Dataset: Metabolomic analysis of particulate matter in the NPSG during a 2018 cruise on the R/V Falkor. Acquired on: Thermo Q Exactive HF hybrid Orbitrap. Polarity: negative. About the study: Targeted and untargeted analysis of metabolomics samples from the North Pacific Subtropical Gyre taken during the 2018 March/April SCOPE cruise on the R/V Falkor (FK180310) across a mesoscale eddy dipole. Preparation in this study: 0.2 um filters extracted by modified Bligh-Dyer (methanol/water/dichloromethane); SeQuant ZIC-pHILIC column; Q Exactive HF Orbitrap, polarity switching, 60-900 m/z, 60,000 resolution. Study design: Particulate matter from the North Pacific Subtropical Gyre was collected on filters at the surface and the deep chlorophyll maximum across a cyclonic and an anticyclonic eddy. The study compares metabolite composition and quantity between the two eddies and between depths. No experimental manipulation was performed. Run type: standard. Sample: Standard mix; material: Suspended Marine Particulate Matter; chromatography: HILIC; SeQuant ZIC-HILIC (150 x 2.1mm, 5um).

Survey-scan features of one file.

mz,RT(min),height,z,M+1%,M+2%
127.896,3.14,1.6e5,-,-,-
348.870,3.16,1.9e5,-,-,-
76.969,3.17,4.6e5,-,-,-
61.027,3.17,3.1e5,-,-,-
263.114,3.17,1.3e5,-,-,-
184.046,3.17,1.2e5,-,-,-
157.086,3.20,1.2e5,-,-,-
145.069,3.22,2.3e5,-,-,-
155.071,3.22,1.9e5,-,-,-
261.135,3.22,1.4e5,-,-,-
121.012,3.22,1.3e5,-,-,-
303.145,3.22,1.2e5,-,-,-
60.967,3.23,3.4e5,-,-,-
61.998,3.23,2.3e5,-,-,-
373.187,3.25,1.4e5,-,-,-
129.091,3.29,2.2e5,-,-,-
72.992,3.29,1.2e5,-,-,-
201.124,3.29,1.1e5,-,-,-
74.024,3.31,2.5e5,-,-,-
126.904,3.32,1.4e5,-,-,-
61.002,3.34,6.0e5,-,-,-
60.947,3.37,2.0e5,-,-,-
113.060,3.37,1.6e5,-,-,-
61.009,3.37,1.6e5,-,-,-
157.015,3.37,1.4e5,-,-,-
239.056,3.39,3.4e5,-,-,-
133.991,3.39,1.9e5,-,-,-
198.923,3.39,1.7e5,-,-,-
278.133,3.39,1.1e5,-,-,-
196.910,3.40,2.5e5,-,-,-
199.097,3.40,1.1e5,-,-,-
133.051,3.42,2.7e5,-,-,-
122.035,3.42,2.0e5,-,-,-
164.046,3.42,1.2e5,-,-,-
303.145,3.42,1.1e5,-,-,-
60.870,3.43,6.8e5,-,-,-
111.019,3.45,3.0e5,-,-,-
363.167,3.46,1.3e5,-,-,-
273.135,3.48,3.4e5,-,-,-
125.899,3.48,1.6e5,-,-,-
277.166,3.48,1.0e5,-,-,-
300.980,3.49,1.2e5,-,-,-
82.029,3.52,7.2e5,-,-,-
65.013,3.52,6.7e5,-,-,-
82.040,3.52,6.4e5,-,-,-
138.066,3.52,4.2e5,-,-,-
81.045,3.52,4.2e5,-,-,-
111.055,3.52,4.0e5,-,-,-
66.009,3.52,3.7e5,-,-,-
137.035,3.52,3.6e5,-,-,-
99.019,3.52,2.8e5,-,-,-
60.957,3.52,2.2e5,-,-,-
60.947,3.52,2.0e5,-,-,-
121.040,3.52,2.0e5,-,-,-
161.046,3.52,1.6e5,-,-,-
96.008,3.52,1.5e5,-,-,-
348.870,3.52,1.2e5,-,-,-
114.019,3.54,7.2e5,-,-,-
134.035,3.54,6.0e5,-,-,-
131.035,3.54,4.8e5,-,-,-
118.040,3.54,4.4e5,-,-,-
203.092,3.54,3.2e5,-,-,-
61.027,3.54,3.0e5,-,-,-
229.108,3.54,1.7e5,-,-,-
146.024,3.54,1.3e5,-,-,-
158.008,3.54,1.2e5,-,-,-
233.191,3.54,1.2e5,-,-,-
92.024,3.55,6.9e5,-,-,-
136.051,3.55,6.7e5,-,-,-
148.051,3.55,6.4e5,-,-,-
120.056,3.55,6.4e5,-,-,-
171.067,3.55,6.3e5,-,-,-
123.055,3.55,6.0e5,-,-,-
133.051,3.55,5.9e5,-,-,-
105.045,3.55,5.9e5,-,-,-
150.066,3.55,5.7e5,-,-,-
121.051,3.55,5.6e5,-,-,-
130.040,3.55,4.9e5,-,-,-
163.062,3.55,4.9e5,-,-,-
159.066,3.55,4.6e5,-,-,-
157.051,3.55,4.6e5,-,-,-
110.035,3.55,4.4e5,-,-,-
175.062,3.55,4.3e5,-,-,-
186.078,3.55,4.2e5,-,-,-
122.035,3.55,4.1e5,-,-,-
147.067,3.55,3.8e5,-,-,-
162.067,3.55,3.7e5,-,-,-
124.051,3.55,3.3e5,-,-,-
95.024,3.55,2.9e5,-,-,-
108.019,3.55,2.9e5,-,-,-
85.028,3.55,2.8e5,-,-,-
144.056,3.55,2.7e5,-,-,-
146.072,3.55,2.7e5,-,-,-
146.035,3.55,2.4e5,-,-,-
189.077,3.55,2.3e5,-,-,-
97.040,3.55,2.2e5,-,-,-
271.119,3.55,2.1e5,-,-,-
275.150,3.55,1.4e5,-,-,-
301.130,3.55,1.4e5,-,-,-
287.114,3.55,1.4e5,-,-,-
247.119,3.55,1.1e5,-,-,-
93.045,3.57,1.1e5,-,-,-
61.036,3.58,1.9e5,-,-,-
243.087,3.58,1.3e5,-,-,-
169.086,3.60,1.1e5,-,-,-
60.870,3.61,6.5e5,-,-,-
60.957,3.61,2.8e5,-,-,-
214.080,3.61,1.8e5,-,-,-
186.149,3.61,1.6e5,-,-,-
229.144,3.61,1.5e5,-,-,-
365.182,3.61,1.3e5,-,-,-
283.083,3.63,4.6e5,-,-,-
99.044,3.63,2.1e5,-,-,-
134.981,3.63,1.3e5,-,-,-
305.125,3.63,1.3e5,-,-,-
245.140,3.63,1.1e5,-,-,-
60.974,3.64,1.9e5,-,-,-
263.114,3.64,1.5e5,-,-,-
278.133,3.64,1.3e5,-,-,-
299.150,3.64,1.2e5,-,-,-
331.140,3.64,1.2e5,-,-,-
235.082,3.66,1.3e5,-,-,-
261.098,3.66,1.1e5,-,-,-
260.122,3.67,1.0e5,-,-,-
211.046,3.70,1.4e5,-,-,-
61.001,3.72,5.5e5,-,-,-
115.026,3.72,4.9e5,-,-,-
307.140,3.72,2.0e5,-,-,-
230.140,3.72,1.9e5,-,-,-
61.010,3.72,1.9e5,-,-,-
239.140,3.72,1.1e5,-,-,-
249.098,3.73,1.9e5,-,-,-
199.097,3.73,1.4e5,-,-,-
145.035,3.75,1.5e5,-,-,-
60.957,3.76,2.8e5,-,-,-
257.103,3.76,1.8e5,-,-,-
247.119,3.76,1.3e5,-,-,-
103.039,3.78,1.5e5,-,-,-
127.075,3.78,1.2e5,-,-,-
349.187,3.78,1.1e5,-,-,-
292.140,3.79,2.2e5,-,-,-
66.009,3.79,2.1e5,-,-,-
60.979,3.79,1.6e5,-,-,-
122.024,3.79,1.5e5,-,-,-
165.077,3.79,1.1e5,-,-,-
60.967,3.81,4.4e5,-,-,-
131.035,3.81,2.3e5,-,-,-
391.198,3.81,1.7e5,-,-,-
303.145,3.81,1.7e5,-,-,-
146.071,3.81,1.4e5,-,-,-
363.167,3.81,1.3e5,-,-,-
61.017,3.82,6.0e5,-,-,-
61.027,3.82,2.8e5,-,-,-
335.172,3.82,2.7e5,-,-,-
227.092,3.82,1.2e5,-,-,-
329.161,3.82,1.1e5,-,-,-
60.967,3.84,3.2e5,-,-,-
317.161,3.84,2.9e5,-,-,-
96.056,3.85,1.3e5,-,-,-
215.165,3.85,1.3e5,-,-,-
226.054,3.85,1.0e5,-,-,-
61.001,3.87,7.7e5,-,-,-
82.040,3.87,3.8e5,-,-,-
192.913,3.87,2.2e5,-,-,-
97.040,3.87,1.1e5,-,-,-
65.013,3.88,4.5e5,-,-,-
110.975,3.90,3.3e5,-,-,-
315.145,3.90,1.7e5,-,-,-
157.015,3.90,1.4e5,-,-,-
266.090,3.90,1.3e5,-,-,-
194.910,3.90,1.2e5,-,-,-
190.974,3.90,1.1e5,-,-,-
261.135,3.91,1.0e5,-,-,-
60.974,3.95,1.7e5,-,-,-
61.010,3.95,1.5e5,-,-,-
99.925,3.95,1.0e5,-,-,-
110.975,3.96,4.8e5,-,-,-
375.203,3.96,1.9e5,-,-,-
186.006,3.96,1.0e5,-,-,-
241.108,3.98,1.7e5,-,-,-
89.023,3.98,1.3e5,-,-,-
134.981,3.99,1.6e5,-,-,-
111.044,3.99,1.1e5,-,-,-
227.201,4.01,1.5e5,-,-,-
329.161,4.01,1.1e5,-,-,-
80.011,4.08,1.2e5,-,-,-
110.957,4.08,1.1e5,-,-,-
120.056,4.10,7.6e5,-,-,-
130.040,4.10,7.3e5,-,-,-
171.067,4.10,6.0e5,-,-,-
144.056,4.10,2.9e5,-,-,-
213.089,4.10,2.5e5,-,-,-
133.040,4.10,2.3e5,-,-,-
200.094,4.10,1.6e5,-,-,-
60.980,4.11,1.6e5,-,-,-
164.002,4.11,1.4e5,-,-,-
72.992,4.11,1.3e5,-,-,-
197.042,4.11,1.2e5,-,-,-
68.013,4.13,7.8e5,-,-,-
150.066,4.13,7.1e5,-,-,-
